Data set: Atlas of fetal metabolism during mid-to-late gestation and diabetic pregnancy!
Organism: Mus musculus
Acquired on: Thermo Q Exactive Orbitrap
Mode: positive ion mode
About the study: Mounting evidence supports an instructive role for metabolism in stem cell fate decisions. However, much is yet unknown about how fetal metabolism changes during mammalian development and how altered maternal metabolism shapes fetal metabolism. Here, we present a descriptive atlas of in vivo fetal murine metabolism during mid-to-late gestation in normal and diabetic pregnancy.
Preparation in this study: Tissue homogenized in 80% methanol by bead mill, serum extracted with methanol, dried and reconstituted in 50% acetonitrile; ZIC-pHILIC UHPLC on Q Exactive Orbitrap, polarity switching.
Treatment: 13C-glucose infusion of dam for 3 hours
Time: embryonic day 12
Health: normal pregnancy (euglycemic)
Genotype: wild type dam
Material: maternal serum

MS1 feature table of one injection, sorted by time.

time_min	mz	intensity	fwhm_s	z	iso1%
0.18	167.1539	3.4e4	27	-	-
0.24	212.1305	4.9e4	17	-	-
0.35	212.1171	1.4e4	27	-	-
0.41	143.0700	5.2e3	55	-	-
0.47	190.1434	5.4e3	51	-	-
0.47	140.0703	3.6e3	38	-	-
0.52	211.1434	4.9e3	34	-	-
0.52	382.0393	4.2e3	48	-	-
0.64	212.0558	1.9e4	58	-	-
0.69	157.1696	4.7e4	58	-	-
0.69	212.0518	1.8e4	20	-	-
0.69	205.1178	5.2e3	38	-	-
0.69	241.2156	4.8e3	17	-	-
0.75	221.0736	5.1e3	34	-	-
0.75	424.3616	4.7e3	47	-	-
0.81	171.1199	7.5e3	24	-	-
0.81	147.1125	4.9e3	61	-	-
0.81	226.0968	4.3e3	24	-	-
0.87	212.1751	5.1e4	48	-	-
0.87	212.0630	5.0e4	31	-	-
0.87	359.1209	5.1e3	65	-	-
0.87	225.1842	4.2e3	38	-	-
0.92	234.1152	5.4e3	41	-	-
0.92	234.0642	4.3e3	51	-	-
0.92	119.0855	4.2e3	27	-	-
0.98	171.1042	5.8e3	51	-	-
0.98	331.1725	5.5e3	38	-	-
0.98	204.0861	4.8e3	61	-	-
0.98	195.1376	4.6e3	27	-	-
0.98	254.1491	4.1e3	20	-	-
1.04	399.2111	5.9e3	47	-	-
1.04	209.1282	5.3e3	51	-	-
1.04	239.1282	4.5e3	23	-	-
1.04	224.0908	4.0e3	34	-	-
1.09	405.1981	1.1e4	68	-	-
1.09	335.1565	6.7e3	55	-	-
1.09	147.0800	6.1e3	48	-	-
1.09	207.1332	5.6e3	27	-	-
1.09	315.2520	5.5e3	51	-	-
1.09	161.1168	5.0e3	55	-	-
1.09	159.0648	4.7e3	41	-	-
1.09	236.0805	4.6e3	24	-	-
1.09	232.1901	4.4e3	21	-	-
1.09	100.0395	4.3e3	27	-	-
1.15	212.1273	6.7e4	48	1	7
1.15	316.1610	1.2e4	37	-	-
1.15	104.0822	8.0e3	68	-	-
1.15	171.1199	7.4e3	21	-	-
1.15	370.1848	5.5e3	34	-	-
1.15	201.1845	5.2e3	55	-	-
1.15	268.1534	5.1e3	23	-	-
1.15	220.1771	4.9e3	17	-	-
1.15	433.0408	4.8e3	21	-	-
1.15	227.1632	4.6e3	44	-	-
1.20	212.0117	5.3e4	41	-	-
1.20	212.1058	4.0e4	17	-	-
1.20	274.1752	1.9e4	75	-	-
1.26	212.0597	6.2e4	75	-	-
1.41	422.5912	2.6e5	12	-	-
1.47	126.0791	2.7e5	12	-	-
1.47	876.5573	2.7e5	9	-	-
1.51	478.9735	2.4e5	20	-	-
1.56	452.3932	2.9e5	19	-	-
1.56	336.5676	2.8e5	14	-	-
1.56	85.1717	2.6e5	14	-	-
1.69	342.2265	2.9e5	22	-	-
1.78	372.3099	2.7e5	16	-	-
1.78	246.1695	2.4e5	22	-	-
1.83	278.1596	2.7e5	25	-	-
1.83	343.3311	2.5e5	37	-	-
1.83	154.1223	2.3e5	39	-	-
1.83	215.1273	2.2e5	14	-	-
1.88	72.0439	2.8e5	11	-	-
1.92	283.4066	2.9e5	22	-	-
1.97	111.1169	1.9e5	26	-	-
1.97	220.1537	1.7e5	23	-	-
2.01	230.1390	2.6e5	131	-	-
2.01	167.1063	2.5e5	17	-	-
2.01	280.2923	2.3e5	20	-	-
2.01	281.1013	2.0e5	17	-	-
2.06	260.1851	2.2e5	37	-	-
2.06	124.0869	1.8e5	23	-	-
2.11	352.2448	2.3e5	37	-	-
2.11	282.3086	2.3e5	17	-	-
2.11	321.2585	1.6e5	21	-	-
2.15	383.3256	2.4e5	51	-	-
2.21	201.0853	2.8e5	41	-	-
2.21	433.3272	1.4e5	45	-	-
2.21	172.0732	1.1e5	24	-	-
2.21	283.1563	9.8e4	27	-	-
2.26	313.3203	2.1e5	54	-	-
2.26	874.7822	1.5e5	42	1	79
2.26	196.1328	8.7e4	24	-	-
2.30	192.1232	2.7e5	46	-	-
2.30	144.1017	2.3e5	42	-	-
2.30	200.1277	2.0e5	66	-	-
2.30	469.3988	9.2e4	30	-	-
2.30	340.2951	8.9e4	27	-	-
2.35	342.3104	2.2e5	45	-	-
2.35	218.1747	1.8e5	48	-	-
